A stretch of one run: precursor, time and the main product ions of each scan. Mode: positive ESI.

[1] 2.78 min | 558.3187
199.142 11
229.162 8
251.130 8
263.138 100
264.147 11
338.662 8
360.193 100
361.197 25
362.188 16
430.168 9

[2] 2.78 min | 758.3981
199.107 10
217.132 14
227.104 22
245.127 16
268.166 15
344.183 100
345.182 11
491.245 9
588.301 23
589.307 12

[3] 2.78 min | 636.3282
121.075 8
211.145 14
233.132 86
254.108 8
261.125 100
279.139 21
376.192 19
398.490 9
489.259 8
495.922 8

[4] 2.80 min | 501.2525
70.064 18
155.079 28
183.148 24
213.090 37
217.136 28
230.115 100
233.129 33
261.125 37
337.223 18
365.220 22

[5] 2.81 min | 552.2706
183.153 11
211.145 13
229.158 43
296.140 16
342.141 26
438.212 13
439.200 63
440.200 30
441.202 11
552.279 100

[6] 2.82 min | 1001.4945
155.079 20
183.149 27
230.110 48
261.123 33
337.224 100
338.220 23
365.217 85
390.191 20
594.323 55
1001.506 37

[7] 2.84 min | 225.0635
152.056 7
170.061 5
179.059 100
180.061 15
181.072 5
184.967 7
197.070 8
207.055 41
208.062 10
225.066 16

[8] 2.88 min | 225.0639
153.048 15
170.064 4
171.038 4
179.061 100
180.059 14
180.125 4
181.074 11
197.070 8
207.057 37
225.066 6

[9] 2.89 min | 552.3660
86.092 19
136.072 12
183.154 23
211.149 36
212.155 16
229.155 100
244.133 22
249.959 11
324.234 13
491.150 12

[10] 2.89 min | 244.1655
73.928 7
81.069 7
159.070 19
172.080 7
173.095 7
184.073 10
185.086 7
188.117 6
196.067 9
244.169 100

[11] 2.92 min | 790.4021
136.075 11
155.081 41
229.153 88
230.160 17
233.128 26
261.119 22
286.175 27
383.227 100
384.233 49
530.293 14

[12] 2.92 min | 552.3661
136.073 11
183.147 25
211.145 88
212.146 9
229.152 100
230.117 10
298.102 10
306.230 10
324.226 9
365.207 13

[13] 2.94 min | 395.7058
70.063 23
120.082 44
136.074 100
217.135 65
218.132 15
229.153 31
233.123 28
245.123 27
246.125 13
261.118 43

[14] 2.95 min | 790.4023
155.081 11
217.130 13
229.155 49
230.154 11
233.130 17
286.177 40
383.228 100
384.234 21
408.193 16
505.235 12

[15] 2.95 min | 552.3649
70.063 4
183.151 33
211.144 51
212.151 4
229.154 100
230.156 11
255.162 2
324.227 9
325.224 3
342.236 8

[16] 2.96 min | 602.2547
78.073 10
167.077 20
183.150 10
217.133 100
218.130 11
229.145 13
232.130 9
245.132 27
264.141 9
340.124 27

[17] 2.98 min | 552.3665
70.064 6
183.148 47
211.145 75
212.147 4
229.153 100
230.159 10
306.212 4
324.224 7
342.246 5
421.283 5

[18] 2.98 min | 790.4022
155.081 17
217.134 8
229.154 65
233.126 14
245.127 14
261.122 13
286.179 18
383.229 100
384.232 20
530.299 11

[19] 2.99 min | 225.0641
152.049 14
156.977 4
158.993 5
171.054 7
178.051 5
179.061 100
180.062 23
181.074 12
207.053 36
208.049 7

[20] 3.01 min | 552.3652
70.064 6
86.093 8
183.149 32
211.145 51
229.156 100
230.156 16
244.131 4
324.228 8
342.233 5
421.276 6

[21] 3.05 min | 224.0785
152.046 11
153.043 4
171.061 3
179.060 100
180.058 18
181.076 6
197.069 8
207.053 44
208.053 5
209.075 3

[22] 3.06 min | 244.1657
133.012 10
159.070 100
160.073 25
171.121 9
172.078 18
173.078 7
184.077 22
185.081 15
211.098 10

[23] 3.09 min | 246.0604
131.049 7
159.068 40
160.074 7
172.080 23
185.078 4
207.125 6
212.100 4
244.169 100

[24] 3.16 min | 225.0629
120.041 6
152.048 9
153.046 8
171.055 10
179.060 100
180.064 21
207.057 19
208.059 7
209.066 6
225.062 14

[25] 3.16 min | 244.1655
146.057 8
158.056 10
159.067 100
160.067 27
170.955 8
172.075 49
185.081 11
186.094 11
198.072 11
242.151 11

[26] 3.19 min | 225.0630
152.048 11
153.040 5
159.068 7
170.051 5
179.060 100
180.061 28
184.073 10
197.069 13
207.055 22
225.064 15

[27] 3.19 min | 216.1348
130.066 4
143.068 3
144.084 4
158.059 9
159.067 100
160.067 8
172.077 16
173.078 3
174.086 4
186.181 4

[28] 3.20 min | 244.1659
130.073 8
157.096 7
158.061 17
159.065 100
160.073 12
162.056 12
172.074 38
177.042 7
184.075 35
242.161 15

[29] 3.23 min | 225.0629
152.048 8
153.044 7
159.063 3
170.053 5
179.059 100
180.063 23
197.064 6
207.056 35
208.058 10
225.062 8

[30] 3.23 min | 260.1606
136.080 9
159.068 17
160.066 9
167.068 9
171.055 8
175.063 64
186.929 10
188.073 11
201.079 8
260.162 100

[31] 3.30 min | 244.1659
101.949 11
120.046 11
131.071 9
159.068 100
160.070 27
172.074 65
184.076 46
185.087 9
187.095 9
202.125 10

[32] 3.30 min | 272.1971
109.005 6
159.069 28
172.075 26
173.075 7
184.076 19
185.083 13
205.058 5
237.030 6
270.183 21
272.200 100

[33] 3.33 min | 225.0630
152.050 14
153.045 6
170.059 5
171.056 4
179.060 100
180.062 16
197.070 5
207.054 37
208.056 5
225.066 12

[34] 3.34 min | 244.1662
120.052 4
130.066 3
159.066 69
160.068 8
168.078 3
172.078 15
182.098 5
184.077 11
242.152 5
244.169 100

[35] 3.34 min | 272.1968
93.083 7
159.068 41
168.075 6
172.075 28
184.080 14
185.085 12
191.939 9
221.171 6
270.190 29
272.200 100

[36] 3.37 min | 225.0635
152.050 11
153.042 4
170.058 4
171.055 5
179.061 100
180.061 14
197.072 8
207.056 32
208.059 5
225.065 11

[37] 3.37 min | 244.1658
100.085 5
158.060 5
159.068 77
160.075 8
172.078 10
173.080 4
184.074 10
185.072 3
187.092 5
244.169 100

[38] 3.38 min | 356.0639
179.060 50
207.058 100
219.021 32
225.068 33
237.033 21
244.039 17
255.046 29
273.053 88
299.038 16
317.043 17

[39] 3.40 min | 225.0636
152.049 9
153.044 4
170.059 3
171.055 4
179.060 100
180.063 14
197.070 6
207.055 34
208.057 5
225.064 12

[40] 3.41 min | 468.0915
185.087 9
207.055 15
208.052 20
225.061 14
244.167 37
247.048 100
248.068 11
253.038 11
262.054 12
412.281 11

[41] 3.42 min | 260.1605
159.073 10
172.070 8
174.052 5
175.062 29
176.076 4
189.071 4
212.917 5
234.935 4
258.181 12
260.164 100

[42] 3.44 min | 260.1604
146.061 28
147.065 52
159.061 23
168.083 15
175.064 100
187.086 15
188.066 50
194.108 17
239.944 17
258.179 38

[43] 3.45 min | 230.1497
159.067 16
160.071 12
168.079 15
175.066 6
184.077 100
185.080 44
186.086 45
187.082 6
228.139 31
230.150 12

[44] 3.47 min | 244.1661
159.067 64
160.072 6
162.060 2
172.076 26
173.081 5
184.075 16
185.080 5
186.085 3
242.152 5
244.169 100

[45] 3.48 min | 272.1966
159.067 11
160.070 7
172.075 18
173.082 8
184.074 33
185.080 8
186.092 9
199.096 4
270.185 45
272.200 100

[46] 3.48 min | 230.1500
130.066 14
145.018 14
146.058 18
159.067 100
160.069 15
166.065 10
167.068 9
168.075 11
185.082 23
228.139 15

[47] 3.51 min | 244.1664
146.054 3
158.055 6
159.067 100
160.070 12
172.076 28
173.084 11
184.076 9
186.087 8
214.119 3
242.154 12

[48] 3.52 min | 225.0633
117.987 6
130.044 8
140.004 6
152.049 28
170.056 5
179.060 100
180.061 13
181.068 6
207.056 37
208.059 8

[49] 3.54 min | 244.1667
158.056 3
159.067 60
160.070 5
172.077 17
173.077 6
184.073 4
185.085 6
186.085 3
242.154 8
244.170 100

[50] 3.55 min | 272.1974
120.046 4
159.069 38
172.074 21
173.076 10
184.074 31
185.084 9
186.085 7
224.062 5
270.183 28
272.200 100

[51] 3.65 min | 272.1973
159.068 26
160.068 4
168.084 4
172.075 18
184.076 28
185.079 14
186.085 6
198.089 4
270.184 33
272.200 100

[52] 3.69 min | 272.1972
159.066 33
170.056 4
172.076 11
173.078 7
184.074 39
185.082 16
186.095 4
198.088 6
270.184 33
272.200 100

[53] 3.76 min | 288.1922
159.068 41
160.072 9
172.075 17
173.078 5
184.076 13
198.090 7
200.099 5
270.186 100
271.190 16
288.194 17

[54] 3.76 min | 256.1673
130.065 44
146.058 38
159.064 100
172.073 86
175.058 34
184.074 62
185.078 35
186.089 39
254.148 43
256.169 97

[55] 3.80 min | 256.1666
159.066 100
170.064 19
172.073 65
175.059 30
183.075 30
184.074 66
198.092 26
210.090 33
212.108 21
256.167 100

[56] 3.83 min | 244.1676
159.067 69
160.072 8
168.079 3
172.075 25
173.082 5
184.075 29
185.082 15
186.089 5
242.154 25
244.171 100

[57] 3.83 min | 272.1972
159.067 28
160.068 7
168.081 4
172.075 20
173.082 6
184.076 27
185.084 12
186.089 7
270.182 33
272.201 100

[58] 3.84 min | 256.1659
121.067 26
147.083 21
159.071 100
172.077 64
184.079 50
185.086 30
186.052 58
199.095 27
233.043 29
256.168 98

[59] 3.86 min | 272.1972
159.067 85
160.073 10
168.079 8
172.078 26
173.084 7
184.076 43
185.082 27
186.091 20
198.091 6
270.184 100

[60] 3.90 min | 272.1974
159.067 43
160.071 3
172.076 19
173.079 4
184.075 24
185.082 13
186.086 8
198.090 4
270.185 39
272.200 100

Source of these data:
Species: Pseudomonas aeruginosa
MS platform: microTOF LC
Strain: PA14
Genotype: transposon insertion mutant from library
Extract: ethyl acetate/methanol
Data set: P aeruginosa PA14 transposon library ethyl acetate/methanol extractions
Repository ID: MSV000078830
